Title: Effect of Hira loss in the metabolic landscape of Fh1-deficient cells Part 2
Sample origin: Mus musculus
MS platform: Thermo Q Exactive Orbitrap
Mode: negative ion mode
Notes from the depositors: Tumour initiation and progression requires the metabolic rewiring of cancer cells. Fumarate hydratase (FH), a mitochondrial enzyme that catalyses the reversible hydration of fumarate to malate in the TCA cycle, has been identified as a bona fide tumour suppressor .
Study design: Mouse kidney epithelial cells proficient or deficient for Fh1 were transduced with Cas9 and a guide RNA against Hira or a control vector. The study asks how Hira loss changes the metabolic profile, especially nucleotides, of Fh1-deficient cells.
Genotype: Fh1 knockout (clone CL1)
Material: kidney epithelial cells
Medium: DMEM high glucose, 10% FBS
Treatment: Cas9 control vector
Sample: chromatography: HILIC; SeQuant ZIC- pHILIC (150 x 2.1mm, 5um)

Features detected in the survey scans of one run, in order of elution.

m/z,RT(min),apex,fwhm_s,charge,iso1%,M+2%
306.067,9.57,4.4e5,20,-,-,-
749.082,9.57,3.8e5,9,1,24,34
874.097,9.57,2.2e5,7,1,47,45
881.170,9.57,1.9e5,10,-,-,-
771.064,9.57,8.6e4,5,-,-,-
79.957,9.59,7.6e5,5,-,-,-
115.040,9.59,6.3e5,86,-,-,-
79.957,9.59,2.9e5,12,-,-,-
106.981,9.59,2.2e5,17,-,-,-
99.045,9.59,2.2e5,115,-,-,-
207.103,9.59,2.2e5,87,-,-,-
374.037,9.59,2.0e5,9,-,-,-
112.986,9.59,1.7e5,14,-,-,-
149.045,9.59,1.5e5,11,-,-,-
139.023,9.59,1.3e5,7,-,-,-
164.000,9.59,1.3e5,16,-,-,-
149.061,9.59,9.5e4,25,-,-,-
320.066,9.59,9.1e4,5,-,-,-
87.009,9.61,6.9e5,17,-,-,-
102.064,9.61,5.9e5,182,-,-,-
116.072,9.61,3.6e5,89,-,-,-
92.022,9.61,2.4e5,157,-,-,-
214.071,9.61,2.2e5,5,-,-,-
125.004,9.63,8.3e5,14,-,-,-
71.014,9.63,6.5e5,11,-,-,-
631.141,9.63,6.3e5,14,1,17,18
243.985,9.63,2.1e5,19,-,-,-
286.060,9.63,2.0e5,14,-,-,-
99.009,9.63,1.7e5,51,-,-,-
880.152,9.63,1.6e5,7,-,-,-
755.137,9.63,1.6e5,11,-,-,-
250.020,9.63,1.6e5,7,-,-,-
887.224,9.63,1.0e5,7,-,-,-
98.025,9.65,8.5e5,69,-,-,-
124.021,9.65,7.6e5,14,-,-,-
123.992,9.65,5.9e5,6,-,-,-
124.015,9.65,4.7e5,15,-,-,-
158.127,9.65,3.9e5,564,-,-,-
630.122,9.65,3.3e5,9,-,-,-
239.060,9.65,1.9e5,76,-,-,-
